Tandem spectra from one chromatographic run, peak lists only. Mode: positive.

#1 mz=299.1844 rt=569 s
299.1822:100 297.2595:7 297.2319:6 282.9832:6 256.9039:9 253.1791:5 246.1229:9 239.1328:5 177.0899:7 172.0087:5 133.0912:11 81.0698:7

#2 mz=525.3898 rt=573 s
525.3934:38 523.4422:9 479.7786:8 297.1300:7 295.1427:9 283.1361:7 208.9108:13 192.9012:9 191.8979:11 190.9010:100 188.9098:11 187.9436:9 173.1100:10 165.0216:11

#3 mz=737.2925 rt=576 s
587.0261:8 571.3870:8 570.3870:62 569.4597:11 569.3796:100 569.0403:8 458.2421:10 398.9893:8 341.2525:10 267.1431:8 217.1035:8 135.0028:6 129.0503:8 98.9223:7

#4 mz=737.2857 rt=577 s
688.9485:6 674.9953:7 570.3821:25 569.3855:100 472.9875:6 457.2571:12 402.7310:6 310.1790:5 308.8321:6 239.0943:6 235.1098:6 218.1106:13 217.0453:6 178.0812:6

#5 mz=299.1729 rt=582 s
293.9286:33 283.1714:100 279.2317:35 216.1231:44 204.1442:62 202.0947:58 172.1107:50 132.9927:67 129.9861:46 82.9437:35

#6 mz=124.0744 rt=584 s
96.0790:43 96.0356:25 84.0588:38 83.0609:100

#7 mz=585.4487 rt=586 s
585.4526:100 530.3853:6 529.9684:5 514.0868:5 429.0174:6 413.1824:7 333.1864:7 251.9942:7 248.8619:7 217.1012:7 190.8995:14 138.0621:5 90.9780:8 80.9485:16

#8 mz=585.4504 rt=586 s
585.4482:100 565.0078:2 560.5149:2 545.2756:2 529.3889:4 512.0703:3 488.9586:2 416.7676:3 399.0016:2 248.8557:7 226.9467:2 193.0059:3 125.0224:3 80.9484:10

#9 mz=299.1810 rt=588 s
299.1807:100 297.2607:9 283.1870:5 253.1365:7 248.9816:7 243.2152:6 214.9789:4 201.9929:7 195.1341:9 168.0010:9 132.9844:5 129.9856:4 119.0880:6 90.9776:11

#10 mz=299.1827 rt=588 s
299.1828:100 283.1760:6 281.1581:9 257.2610:6 255.1581:5 253.1814:17 233.8986:6 133.0100:7 129.9849:11 96.9248:8 93.0672:6 90.9783:15 80.9497:15

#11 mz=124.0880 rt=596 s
124.0870:100 107.0864:2 84.0526:3 83.0616:7

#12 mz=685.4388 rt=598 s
685.4384:100 682.4353:4 643.5205:4 640.9874:5 587.4855:6 519.0386:6 359.0276:6 352.1840:5 350.9644:4 332.8761:6 327.0033:5 302.2205:4 284.8166:4 206.9571:4

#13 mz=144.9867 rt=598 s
132.9658:3 131.9634:16 123.9646:6 122.9722:4 122.9561:3 121.9659:100 116.9705:5 115.9520:2 114.9560:3

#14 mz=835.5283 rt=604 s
755.4117:7 699.0660:3 687.4386:4 686.4465:3 685.4477:13 531.9120:3 452.0062:4 343.1820:4 238.9279:4 174.0817:15 173.0784:100 172.0885:5 169.1279:4 107.9623:3

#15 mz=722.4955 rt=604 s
687.4548:3 686.4393:32 685.4341:100 685.3524:4 664.4598:4 663.4542:12 608.3850:4 607.4011:6 552.3314:5 551.3308:8 495.2655:20 439.1958:5 383.1488:2 327.0763:4

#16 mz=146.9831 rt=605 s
146.9794:35 133.9595:11 129.9662:5 123.9638:100 117.9580:4 80.9478:5

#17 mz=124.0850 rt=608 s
124.0868:100 122.0242:2

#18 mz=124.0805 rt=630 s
121.9636:30 107.0613:58 83.0609:100
